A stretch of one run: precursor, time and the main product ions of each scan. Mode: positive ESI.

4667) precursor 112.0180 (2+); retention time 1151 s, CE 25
strong (>30%): 97.010 98.007 99.512 106.015 108.518 115.964
medium (5-30%): 88.503 100.011 100.510 109.515 112.018 117.959 133.975 202.078

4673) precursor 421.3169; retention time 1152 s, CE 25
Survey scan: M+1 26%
strong (>30%): 376.259
medium (5-30%): 377.262 421.317

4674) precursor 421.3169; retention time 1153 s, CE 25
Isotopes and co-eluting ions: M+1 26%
strong (>30%): 376.259 377.262
medium (5-30%): 378.265 421.317

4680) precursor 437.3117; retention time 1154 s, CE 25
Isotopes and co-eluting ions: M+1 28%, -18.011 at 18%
strong (>30%): 376.259
medium (5-30%): 377.262
weak (<5%): 202.078

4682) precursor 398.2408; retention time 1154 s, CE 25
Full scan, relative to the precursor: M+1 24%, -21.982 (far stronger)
strong (>30%): 398.241
weak (<5%): 398.179

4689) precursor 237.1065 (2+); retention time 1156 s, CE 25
strong (>30%): 83.550 126.972 172.978 173.543 195.087 195.993 202.078 312.139
medium (5-30%): 73.035 112.444 137.908 162.472 335.061 461.238

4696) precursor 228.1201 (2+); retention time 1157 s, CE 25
strong (>30%): 114.971 163.940 181.951 186.956 204.967 216.612
medium (5-30%): 91.956 119.950 135.945 137.987 153.956 173.547 217.114 228.121

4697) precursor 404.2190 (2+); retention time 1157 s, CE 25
strong (>30%): 376.259 432.179
medium (5-30%): 202.078 302.186 363.123 377.262 404.220 430.178 433.182 434.175
weak (<5%): 376.287 398.898 431.182 450.190

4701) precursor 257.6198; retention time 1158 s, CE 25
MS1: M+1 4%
strong (>30%): 57.070 225.100
medium (5-30%): 58.073 125.923 202.078 236.106 245.112
weak (<5%): 59.084 72.939 94.127 194.105 209.132

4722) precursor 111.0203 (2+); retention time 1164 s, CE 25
strong (>30%): 87.004 96.009 97.009 98.512 108.517 113.964 115.964 131.974
medium (5-30%): 69.045 99.512 106.015 111.020 133.975 154.990

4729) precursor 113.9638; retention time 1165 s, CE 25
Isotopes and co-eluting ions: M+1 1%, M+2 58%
strong (>30%): 68.050 69.070 71.050 79.054 80.034 86.060 91.001 91.058 96.081 108.093
medium (5-30%): 55.001

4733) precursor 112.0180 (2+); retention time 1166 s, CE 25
strong (>30%): 97.009 98.007 99.512 106.015 108.518 109.515 115.964 117.959
medium (5-30%): 88.503 100.011 133.974 135.970 173.546 202.078

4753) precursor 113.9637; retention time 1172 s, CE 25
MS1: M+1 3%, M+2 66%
strong (>30%): 69.070 71.029 79.054 86.060 96.081

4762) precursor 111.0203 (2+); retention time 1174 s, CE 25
strong (>30%): 87.004 96.009 97.009 98.512 108.517 113.964 115.964 131.974 154.990
medium (5-30%): 69.045 99.512 106.015 111.020 133.975

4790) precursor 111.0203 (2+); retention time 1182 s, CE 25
strong (>30%): 87.004 88.004 113.964 131.974
medium (5-30%): 69.045 77.999 88.503 89.507 97.009 98.512 99.512 115.964 116.972 133.975

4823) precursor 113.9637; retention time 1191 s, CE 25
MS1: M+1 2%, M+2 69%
strong (>30%): 68.050 69.070 71.029 86.060 96.081
medium (5-30%): 62.024 79.054

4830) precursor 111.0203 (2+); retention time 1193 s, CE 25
strong (>30%): 77.999 87.004 88.004 98.512 99.512 113.964 115.964
medium (5-30%): 69.045 88.503 89.507 97.009 116.972 131.974 133.975

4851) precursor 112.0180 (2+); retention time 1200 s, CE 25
strong (>30%): 88.004 89.002 115.964
medium (5-30%): 88.503 97.010 98.007 99.512 100.510 116.962 116.972 117.959 133.975 183.163 202.078

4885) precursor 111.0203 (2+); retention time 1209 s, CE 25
strong (>30%): 87.004 96.009 97.009 98.512 108.517 113.964 115.964 131.974
medium (5-30%): 69.045 99.512 106.015 133.975 154.990 173.548

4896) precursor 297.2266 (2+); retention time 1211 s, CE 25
strong (>30%): 95.049 99.551 138.091
medium (5-30%): 90.063 94.041 100.053 117.048 120.064 125.005 139.551 173.545 202.078 297.227 299.062

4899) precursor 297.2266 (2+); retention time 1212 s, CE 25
strong (>30%): 95.049 99.551 138.091
medium (5-30%): 90.063 94.041 120.064 125.005 127.570 139.551 173.543 202.078 279.232 297.226 299.062

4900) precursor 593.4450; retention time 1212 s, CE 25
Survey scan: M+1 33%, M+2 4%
strong (>30%): 137.083 409.362
medium (5-30%): 132.071 202.078 355.071 377.390 410.365 502.396 547.454 548.460 593.447
weak (<5%): 138.087 378.394 415.933

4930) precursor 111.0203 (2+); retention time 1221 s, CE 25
strong (>30%): 77.999 87.004 88.004 99.512 113.964 115.964
medium (5-30%): 69.045 88.503 89.507 90.948 97.009 98.512 131.974 133.975

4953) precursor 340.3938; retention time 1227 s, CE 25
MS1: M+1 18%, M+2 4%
strong (>30%): 340.394
weak (<5%): 60.081 64.916 122.149 202.078 324.706

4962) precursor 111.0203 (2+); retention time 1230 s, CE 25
strong (>30%): 77.999 87.004 88.004 99.512 113.964 115.964
medium (5-30%): 69.045 88.503 89.507 97.010 98.512 131.974 133.975 202.078

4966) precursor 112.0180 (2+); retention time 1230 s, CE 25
strong (>30%): 88.004 88.503 89.002 115.964
medium (5-30%): 78.999 97.009 98.007 99.512 100.510 116.972 117.959 133.975 135.970 202.078

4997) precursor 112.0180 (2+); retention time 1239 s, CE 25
strong (>30%): 88.004 88.503 89.002 97.009 99.512 115.964
medium (5-30%): 79.498 98.007 100.510 116.972 117.959 133.975 150.905 202.078

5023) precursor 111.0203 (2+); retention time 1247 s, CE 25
strong (>30%): 69.045 87.004 96.009 97.009 98.512 108.517 113.964 115.964 131.974
medium (5-30%): 99.512 106.015 111.020 133.975 154.990

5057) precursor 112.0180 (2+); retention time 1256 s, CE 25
strong (>30%): 88.004 88.503 89.002 97.010 99.512 100.510 115.964
medium (5-30%): 98.007 116.962 116.972 117.959 133.974 150.916 202.078

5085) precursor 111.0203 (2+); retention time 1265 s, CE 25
strong (>30%): 69.045 87.004 96.009 97.009 98.512 99.512 108.517 111.020 113.964 115.964 131.974
medium (5-30%): 116.972 133.975 154.990

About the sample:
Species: Homo sapiens
Mass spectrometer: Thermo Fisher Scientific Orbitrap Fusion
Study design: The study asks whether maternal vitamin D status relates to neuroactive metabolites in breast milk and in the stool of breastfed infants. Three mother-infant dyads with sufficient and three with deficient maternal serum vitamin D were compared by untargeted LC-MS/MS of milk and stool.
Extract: methanol
Clinical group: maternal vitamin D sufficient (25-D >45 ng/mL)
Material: infant stool
Sample: sample source: Infant Stool MS Ionization; chromatography: Reversed phase; Phenomenex Luna C18 (100 mm x 1 mm, 3-micron, 100 angstrom Pore)
Dataset: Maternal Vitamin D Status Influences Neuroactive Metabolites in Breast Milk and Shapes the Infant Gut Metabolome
